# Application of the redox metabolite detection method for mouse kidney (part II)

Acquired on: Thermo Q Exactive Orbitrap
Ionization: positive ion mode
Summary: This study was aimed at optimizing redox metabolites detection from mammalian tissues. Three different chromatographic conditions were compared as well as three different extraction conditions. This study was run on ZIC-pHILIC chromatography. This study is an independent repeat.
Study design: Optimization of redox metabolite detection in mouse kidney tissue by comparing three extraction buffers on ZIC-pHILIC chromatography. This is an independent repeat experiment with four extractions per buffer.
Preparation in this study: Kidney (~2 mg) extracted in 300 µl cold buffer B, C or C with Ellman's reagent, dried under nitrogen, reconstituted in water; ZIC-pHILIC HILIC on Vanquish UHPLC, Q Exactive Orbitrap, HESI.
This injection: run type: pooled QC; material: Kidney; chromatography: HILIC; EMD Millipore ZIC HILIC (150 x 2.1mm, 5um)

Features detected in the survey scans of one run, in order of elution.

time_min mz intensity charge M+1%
3.27 204.123 1.1e5 - -
3.27 174.112 1.1e5 - -
3.27 376.060 1.0e5 - -
3.29 170.092 6.1e5 - -
3.29 302.196 5.2e5 - -
3.29 262.165 4.7e5 - -
3.29 902.817 4.7e5 1 60
3.29 123.093 3.3e5 - -
3.29 123.020 3.2e5 - -
3.29 904.831 3.1e5 1 61
3.29 930.848 2.6e5 - -
3.29 150.058 2.3e5 - -
3.29 131.016 2.2e5 - -
3.29 124.097 2.0e5 - -
3.29 305.303 1.6e5 - -
3.29 846.754 1.3e5 - -
3.29 369.352 1.0e5 - -
3.32 146.081 6.6e5 - -
3.32 472.915 5.1e5 1 20
3.32 178.053 2.5e5 - -
3.32 212.212 1.2e5 - -
3.32 823.757 1.2e5 - -
3.32 148.025 1.1e5 - -
3.34 161.092 5.3e5 - -
3.34 545.461 5.0e5 - -
3.34 176.038 4.7e5 - -
3.34 141.066 2.2e5 - -
3.34 227.147 2.0e5 - -
3.34 429.193 1.3e5 - -
3.34 268.175 1.1e5 - -
3.34 403.305 1.0e5 - -
3.37 192.087 6.3e5 - -
3.37 251.090 2.7e5 - -
3.37 220.137 1.6e5 - -
3.37 239.096 1.4e5 - -
3.39 374.063 3.5e5 - -
3.39 130.065 1.8e5 - -
3.39 628.551 1.3e5 - -
3.39 570.457 9.6e4 - -
3.41 451.265 9.0e5 1 21
3.41 233.092 8.9e5 1 22
3.41 278.150 7.3e5 - -
3.41 144.065 3.6e5 - -
3.41 136.062 3.4e5 - -
3.41 263.102 2.8e5 - -
3.41 438.092 2.1e5 - -
3.41 266.138 1.8e5 - -
3.41 656.582 1.6e5 - -
3.41 900.859 1.4e5 - -
3.41 139.123 1.3e5 - -
3.41 177.106 1.0e5 - -
3.44 428.189 5.6e5 - -
3.44 188.092 5.3e5 - -
3.44 269.095 4.2e5 - -
3.44 445.946 1.8e5 - -
3.44 281.149 1.6e5 - -
3.44 445.952 1.6e5 - -
3.44 472.175 9.6e4 - -
3.44 74.098 8.9e4 - -
3.46 116.071 3.1e5 - -
3.46 868.888 2.8e5 - -
3.46 288.119 1.3e5 - -
3.49 300.091 3.7e5 - -
3.49 878.878 3.1e5 1 35
3.49 588.447 1.0e5 - -
3.49 159.157 1.0e5 - -
3.49 187.071 9.8e4 - -
3.51 532.015 1.8e5 - -
3.51 195.076 1.5e5 - -
3.51 872.769 1.4e5 - -
3.51 146.027 1.4e5 - -
3.51 326.207 1.3e5 - -
3.51 898.786 1.2e5 - -
3.54 440.943 7.5e5 1 16
3.54 139.050 6.7e5 - -
3.54 121.040 4.8e5 - -
3.54 849.773 1.8e5 - -
3.54 410.940 1.8e5 - -
3.54 263.069 1.7e5 - -
3.54 449.970 1.5e5 - -
3.54 351.169 1.3e5 - -
3.54 147.076 1.3e5 - -
3.54 808.738 1.2e5 - -
3.54 127.075 9.3e4 - -
3.54 852.889 8.6e4 - -
3.54 241.154 8.4e4 - -
3.54 160.120 7.7e4 - -
3.56 836.916 8.0e5 1 35
3.56 206.048 7.0e5 - -
3.56 380.241 2.8e5 - -
3.56 382.207 2.5e5 - -
3.56 229.154 2.3e5 - -
3.56 143.107 2.1e5 - -
3.56 194.085 2.0e5 - -
3.56 745.593 1.4e5 - -
3.56 496.938 1.3e5 - -
3.56 271.064 1.2e5 - -
3.56 207.074 1.2e5 - -
3.56 684.203 1.1e5 - -
3.56 169.086 9.6e4 - -
3.58 272.060 4.7e5 - -
3.58 403.233 4.4e5 - -
3.58 233.149 3.8e5 - -
3.58 231.134 3.6e5 - -
3.58 778.573 1.2e5 - -
3.58 759.636 1.2e5 - -
3.58 151.061 1.1e5 - -
3.61 239.175 9.2e5 1 18
3.61 265.121 8.7e5 - -
3.61 319.138 6.7e5 - -
3.61 125.096 4.8e5 - -
3.61 204.032 2.4e5 - -
3.61 253.118 1.8e5 - -
3.61 374.228 1.7e5 - -
3.61 288.180 1.5e5 - -
3.61 846.754 1.4e5 - -
3.61 359.131 1.3e5 - -
3.61 279.134 1.2e5 - -
3.61 208.082 1.2e5 - -
3.61 812.671 1.1e5 - -
3.61 101.071 1.1e5 - -
3.61 833.588 1.1e5 - -
3.63 306.112 3.8e5 - -
3.63 256.175 9.4e4 - -
3.63 84.284 7.7e4 - -
3.66 250.087 2.4e5 - -
3.66 286.103 2.3e5 - -
3.66 153.091 1.5e5 - -
3.66 211.169 1.1e5 - -
3.66 684.613 9.4e4 - -
3.66 242.113 9.2e4 - -
3.68 160.133 4.8e5 - -
3.68 167.081 3.5e5 - -
3.68 418.939 1.4e5 - -
3.68 320.142 1.3e5 - -
3.68 149.071 1.2e5 - -
3.68 114.128 1.1e5 - -
3.71 266.125 1.3e5 - -
3.71 240.036 1.2e5 - -
3.71 819.932 1.1e5 - -
3.73 222.079 3.4e5 - -
3.73 796.737 1.0e5 - -
3.75 307.059 3.3e5 - -
3.75 168.065 2.2e5 - -
3.75 154.061 1.7e5 - -
3.75 174.076 1.3e5 - -
3.75 157.134 8.6e4 - -
3.78 447.347 4.8e5 - -
3.78 435.939 4.7e5 - -
3.78 142.086 3.4e5 - -
3.78 413.961 2.5e5 - -
3.78 155.081 1.4e5 - -
3.78 332.206 9.8e4 - -
3.80 377.145 6.5e5 1 24
3.80 297.144 6.3e5 - -
3.80 169.061 2.9e5 - -
3.80 414.237 1.8e5 - -
3.80 180.110 1.6e5 - -
3.80 426.210 1.1e5 - -
3.80 241.105 1.0e5 - -
3.80 269.160 1.0e5 - -
3.80 380.964 8.5e4 - -
3.80 237.169 8.4e4 - -
3.80 342.170 8.3e4 - -
3.80 388.232 8.2e4 - -
3.80 310.165 7.9e4 - -
3.83 473.321 1.8e5 - -
3.83 232.142 1.7e5 - -
3.83 127.087 1.6e5 - -
3.83 232.118 1.3e5 - -
3.83 354.176 1.2e5 - -
3.83 272.069 1.1e5 - -
3.83 146.081 9.9e4 - -
3.83 213.087 9.6e4 - -
3.83 241.154 9.1e4 - -
3.83 259.081 8.9e4 - -
3.85 413.969 6.1e5 - -
3.85 379.972 2.0e5 - -
3.85 413.952 1.9e5 - -
3.85 215.066 1.1e5 - -
3.87 240.102 4.8e5 - -
3.87 131.034 3.9e5 - -
3.87 118.123 2.9e5 - -
3.87 158.118 1.3e5 - -
3.87 85.028 9.9e4 - -
3.87 408.368 9.1e4 - -
3.90 90.548 4.2e5 - -
3.90 337.031 3.7e5 - -
3.90 418.950 2.1e5 - -
3.90 830.906 1.8e5 - -
3.90 418.932 1.5e5 - -
3.90 134.060 1.3e5 - -
3.90 327.253 1.3e5 - -
3.90 235.913 1.2e5 - -
3.90 244.190 1.0e5 - -
3.90 388.341 9.8e4 - -
3.90 869.944 9.5e4 - -
3.90 274.139 8.2e4 - -
3.90 90.768 7.7e4 - -
3.92 417.997 3.6e5 1 22
